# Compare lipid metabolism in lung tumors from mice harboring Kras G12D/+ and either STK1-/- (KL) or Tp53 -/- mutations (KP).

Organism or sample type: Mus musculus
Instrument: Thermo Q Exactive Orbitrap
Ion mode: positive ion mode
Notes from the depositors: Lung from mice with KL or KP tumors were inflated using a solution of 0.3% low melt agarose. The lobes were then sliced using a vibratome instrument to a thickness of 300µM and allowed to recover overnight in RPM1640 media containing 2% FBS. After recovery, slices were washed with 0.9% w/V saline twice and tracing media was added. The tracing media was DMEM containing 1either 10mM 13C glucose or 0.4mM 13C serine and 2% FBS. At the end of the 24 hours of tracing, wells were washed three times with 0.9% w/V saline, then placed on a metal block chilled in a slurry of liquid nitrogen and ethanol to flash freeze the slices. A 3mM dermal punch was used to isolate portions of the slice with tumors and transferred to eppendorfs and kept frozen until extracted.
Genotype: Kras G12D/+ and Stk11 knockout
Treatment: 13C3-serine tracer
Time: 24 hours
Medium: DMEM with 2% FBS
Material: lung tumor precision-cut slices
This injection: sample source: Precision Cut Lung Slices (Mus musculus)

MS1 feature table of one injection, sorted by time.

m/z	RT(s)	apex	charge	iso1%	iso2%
1479.115	689	1.7e6	1	59	-
722.563	689	1.6e6	-	-	-
540.498	689	1.4e6	-	-	-
894.601	689	1.2e6	1	60	-
691.574	689	1.2e6	-	-	-
856.592	689	8.6e5	-	-	-
854.590	689	8.3e5	-	-	-
1503.114	689	7.0e5	1	76	-
829.679	689	6.6e5	-	-	-
1474.084	690	3.8e6	1	95	53
838.595	690	1.1e6	1	69	-
841.568	690	4.1e6	1	48	-
691.547	690	3.7e6	1	26	-
666.507	690	1.4e6	-	-	-
681.523	691	4.3e6	1	34	-
1507.121	691	2.3e6	1	80	44
1457.104	691	1.0e6	-	-	-
864.640	691	9.8e5	-	-	-
1634.116	691	7.9e5	1	120	66
819.595	691	7.5e5	-	-	-
1540.112	691	7.5e5	-	-	-
1421.106	691	6.3e6	1	77	36
873.584	691	3.1e6	-	-	-
1426.136	691	2.0e6	1	88	-
614.559	691	1.4e6	-	-	-
1441.073	691	1.3e6	1	88	-
1581.137	691	1.2e6	1	137	-
741.529	691	9.5e5	-	-	-
1431.091	691	8.8e5	-	-	-
1418.076	691	8.8e5	-	-	-
1446.093	691	7.6e5	-	-	-
712.526	692	5.0e6	1	40	-
636.496	692	2.7e6	1	29	-
1557.137	692	1.8e6	1	142	-
613.555	692	1.8e6	-	-	-
1393.111	692	1.3e6	1	89	-
1610.115	692	1.3e6	1	87	60
814.595	692	1.2e6	-	-	-
1516.112	692	1.1e6	-	-	-
776.580	692	2.4e6	1	58	-
